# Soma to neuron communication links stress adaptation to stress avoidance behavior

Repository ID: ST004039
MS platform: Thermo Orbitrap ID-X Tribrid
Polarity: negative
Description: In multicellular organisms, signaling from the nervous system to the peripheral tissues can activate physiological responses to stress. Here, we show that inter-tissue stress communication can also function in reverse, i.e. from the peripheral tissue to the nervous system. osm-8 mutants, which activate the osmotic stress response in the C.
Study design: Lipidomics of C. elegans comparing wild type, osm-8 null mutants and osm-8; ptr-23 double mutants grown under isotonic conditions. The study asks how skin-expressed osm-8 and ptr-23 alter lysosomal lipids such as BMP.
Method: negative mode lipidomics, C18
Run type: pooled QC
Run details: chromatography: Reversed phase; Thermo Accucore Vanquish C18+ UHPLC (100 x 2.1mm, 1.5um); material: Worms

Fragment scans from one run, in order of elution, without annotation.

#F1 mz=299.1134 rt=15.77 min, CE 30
Big peaks [> 50 %] | 59.0140

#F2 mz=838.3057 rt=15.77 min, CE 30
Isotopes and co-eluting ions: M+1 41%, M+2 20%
Big peaks [> 50 %] | 100.9336, 158.9763
Mid-size peaks [15–50 %] | 127.9615, 771.0040

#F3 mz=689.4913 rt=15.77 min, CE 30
Big peaks [> 50 %] | 241.2172
Small peaks [≤ 15 %] | 241.1847, 448.3185, 466.3314

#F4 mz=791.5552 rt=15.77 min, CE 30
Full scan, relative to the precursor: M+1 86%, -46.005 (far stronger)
Big peaks [> 50 %] | 279.2328
Mid-size peaks [15–50 %] | 280.2341, 728.5620
Small peaks [≤ 15 %] | 641.8484

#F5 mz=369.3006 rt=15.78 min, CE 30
Big peaks [> 50 %] | 369.2955
Mid-size peaks [15–50 %] | 86.9668, 87.0087, 234.7768

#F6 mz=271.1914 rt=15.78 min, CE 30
Big peaks [> 50 %] | 271.1928
Mid-size peaks [15–50 %] | 108.9070

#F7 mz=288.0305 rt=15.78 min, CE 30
Big peaks [> 50 %] | 59.0138
Mid-size peaks [15–50 %] | 227.9731
Small peaks [≤ 15 %] | 185.9635, 203.9727, 228.9814

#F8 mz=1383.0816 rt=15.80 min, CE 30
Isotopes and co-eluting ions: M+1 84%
Big peaks [> 50 %] | 257.9509, 454.9071, 708.5594, 1043.6722

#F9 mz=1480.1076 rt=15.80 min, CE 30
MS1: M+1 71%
Big peaks [> 50 %] | 279.2326
Mid-size peaks [15–50 %] | 280.2386, 728.5612, 729.5652
Small peaks [≤ 15 %] | 175.1533, 209.1568, 305.2480, 466.3315, 1031.9990, 1201.7915

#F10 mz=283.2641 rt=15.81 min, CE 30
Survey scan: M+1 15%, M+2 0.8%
Big peaks [> 50 %] | 283.2642
Small peaks [≤ 15 %] | 83.0501

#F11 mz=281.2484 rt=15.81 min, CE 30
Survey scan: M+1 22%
Big peaks [> 50 %] | 281.2486

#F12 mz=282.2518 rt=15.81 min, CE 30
Big peaks [> 50 %] | 282.2523
Small peaks [≤ 15 %] | 54.3056, 128.5320, 148.5783
